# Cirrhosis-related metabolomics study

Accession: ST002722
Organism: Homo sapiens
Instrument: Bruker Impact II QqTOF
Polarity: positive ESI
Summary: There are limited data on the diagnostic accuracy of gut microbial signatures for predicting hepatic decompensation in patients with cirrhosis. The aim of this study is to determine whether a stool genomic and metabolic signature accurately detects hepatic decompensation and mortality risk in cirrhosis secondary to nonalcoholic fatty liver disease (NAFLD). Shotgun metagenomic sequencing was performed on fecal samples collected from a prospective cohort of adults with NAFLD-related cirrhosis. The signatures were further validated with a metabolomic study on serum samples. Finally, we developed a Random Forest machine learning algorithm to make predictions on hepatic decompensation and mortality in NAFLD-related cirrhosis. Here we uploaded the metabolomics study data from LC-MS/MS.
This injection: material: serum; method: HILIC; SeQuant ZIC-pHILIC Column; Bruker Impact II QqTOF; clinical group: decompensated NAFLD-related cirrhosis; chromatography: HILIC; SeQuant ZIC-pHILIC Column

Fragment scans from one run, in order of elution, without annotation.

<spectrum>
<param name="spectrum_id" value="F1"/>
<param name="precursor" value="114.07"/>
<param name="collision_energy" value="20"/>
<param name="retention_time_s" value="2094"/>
<masses>70.07 114.07</masses>
<heights>100 58</heights>
</spectrum>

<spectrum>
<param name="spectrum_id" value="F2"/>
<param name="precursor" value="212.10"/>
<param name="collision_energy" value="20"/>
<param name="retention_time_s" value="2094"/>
<masses>168.08 212.10</masses>
<heights>48 100</heights>
</spectrum>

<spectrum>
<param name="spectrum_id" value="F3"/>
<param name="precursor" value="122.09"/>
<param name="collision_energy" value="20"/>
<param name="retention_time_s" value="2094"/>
<masses>122.10</masses>
<heights>100</heights>
</spectrum>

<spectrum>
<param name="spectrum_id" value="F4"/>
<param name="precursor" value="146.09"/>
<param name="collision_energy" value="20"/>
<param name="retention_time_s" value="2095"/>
<masses>98.10</masses>
<heights>100</heights>
</spectrum>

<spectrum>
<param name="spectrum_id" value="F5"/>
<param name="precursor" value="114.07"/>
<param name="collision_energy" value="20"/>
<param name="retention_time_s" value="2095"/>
<masses>70.07 114.07</masses>
<heights>100 88</heights>
</spectrum>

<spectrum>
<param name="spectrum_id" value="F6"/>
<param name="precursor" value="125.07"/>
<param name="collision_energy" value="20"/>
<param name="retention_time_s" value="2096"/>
<masses>125.08</masses>
<heights>100</heights>
</spectrum>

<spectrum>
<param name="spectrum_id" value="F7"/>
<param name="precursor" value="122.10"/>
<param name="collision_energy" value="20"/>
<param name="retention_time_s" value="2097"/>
<masses>122.10</masses>
<heights>100</heights>
</spectrum>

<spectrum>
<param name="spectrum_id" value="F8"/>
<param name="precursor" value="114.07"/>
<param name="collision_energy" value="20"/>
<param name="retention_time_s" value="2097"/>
<masses>70.07 114.07</masses>
<heights>73 100</heights>
</spectrum>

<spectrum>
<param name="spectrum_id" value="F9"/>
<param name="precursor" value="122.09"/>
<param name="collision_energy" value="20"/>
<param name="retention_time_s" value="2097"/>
<masses>122.10</masses>
<heights>100</heights>
</spectrum>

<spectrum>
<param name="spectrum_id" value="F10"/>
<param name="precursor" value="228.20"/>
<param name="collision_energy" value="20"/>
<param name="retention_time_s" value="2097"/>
<masses>81.07 83.09 95.09 109.11</masses>
<heights>53 52 100 62</heights>
</spectrum>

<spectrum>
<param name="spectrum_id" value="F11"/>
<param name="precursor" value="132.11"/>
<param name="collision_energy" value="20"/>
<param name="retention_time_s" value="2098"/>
<masses>86.10</masses>
<heights>100</heights>
</spectrum>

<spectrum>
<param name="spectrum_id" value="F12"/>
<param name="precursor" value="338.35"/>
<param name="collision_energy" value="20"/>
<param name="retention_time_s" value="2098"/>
<masses>90.06 338.35</masses>
<heights>99 100</heights>
</spectrum>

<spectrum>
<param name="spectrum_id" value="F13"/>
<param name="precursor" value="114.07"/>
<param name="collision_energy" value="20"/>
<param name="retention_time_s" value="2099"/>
<masses>70.07 114.07</masses>
<heights>74 100</heights>
</spectrum>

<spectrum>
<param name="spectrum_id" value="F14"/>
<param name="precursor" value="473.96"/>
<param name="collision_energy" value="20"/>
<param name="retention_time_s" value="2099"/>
<masses>464.97 473.97</masses>
<heights>68 100</heights>
</spectrum>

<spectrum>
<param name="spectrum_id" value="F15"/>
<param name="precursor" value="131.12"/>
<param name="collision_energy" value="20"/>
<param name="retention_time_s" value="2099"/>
<masses>84.08 86.10</masses>
<heights>16 100</heights>
</spectrum>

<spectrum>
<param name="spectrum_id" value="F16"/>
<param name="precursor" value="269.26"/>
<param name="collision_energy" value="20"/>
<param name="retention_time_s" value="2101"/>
<masses>223.98 241.99 250.99 251.99</masses>
<heights>88 69 100 34</heights>
</spectrum>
